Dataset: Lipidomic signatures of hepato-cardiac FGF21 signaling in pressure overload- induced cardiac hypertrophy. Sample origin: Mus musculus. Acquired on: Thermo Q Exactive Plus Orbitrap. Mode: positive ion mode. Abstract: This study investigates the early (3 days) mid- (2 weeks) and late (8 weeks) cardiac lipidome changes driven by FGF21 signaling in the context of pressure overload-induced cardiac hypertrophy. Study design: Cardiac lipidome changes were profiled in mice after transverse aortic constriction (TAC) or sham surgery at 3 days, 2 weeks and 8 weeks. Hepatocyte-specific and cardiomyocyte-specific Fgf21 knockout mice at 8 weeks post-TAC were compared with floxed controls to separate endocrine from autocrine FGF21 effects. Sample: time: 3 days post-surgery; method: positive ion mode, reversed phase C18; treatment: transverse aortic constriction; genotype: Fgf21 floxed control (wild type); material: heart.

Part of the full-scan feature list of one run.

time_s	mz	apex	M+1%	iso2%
915	1009.7954	7.0e5	-	-
915	1050.8450	6.2e5	72	-
915	866.7029	6.1e5	56	-
915	909.7726	5.3e5	-	-
915	880.7399	4.4e5	55	-
915	855.7261	3.6e5	-	-
915	339.2882	3.5e5	-	-
915	1070.8143	2.5e5	-	-
915	452.3934	9.5e4	-	-
917	938.8139	1.1e6	-	-
917	943.7334	9.7e5	-	-
917	878.7227	6.3e5	-	-
917	1090.8770	3.0e5	-	-
917	1104.8918	2.1e5	-	-
919	960.7769	4.3e5	-	-
919	804.7074	2.0e5	-	-
919	502.3728	1.2e5	-	-
921	830.7224	9.0e5	55	-
921	1046.8127	7.3e5	73	-
921	949.7245	6.2e5	-	-
921	1200.8917	5.5e5	-	-
921	615.5338	4.7e5	-	-
921	1226.9078	2.7e5	-	-
923	936.7790	1.1e6	75	-
923	1010.7901	1.1e6	75	-
923	399.2516	9.6e5	-	-
923	956.7673	7.2e5	61	-
923	910.7583	6.1e5	-	-
923	1484.0368	4.3e5	-	-
923	464.3218	1.9e5	-	-
923	211.1930	1.8e5	-	-
923	414.2840	1.2e5	-	-
925	920.1950	1.4e6	-	-
925	766.6914	6.6e5	-	-
925	740.6755	4.8e5	-	-
928	834.7543	8.0e5	-	-
928	1419.0037	3.5e5	95	-
928	385.2727	2.5e5	-	-
928	1401.9775	2.4e5	-	-
930	1066.8778	1.4e6	82	-
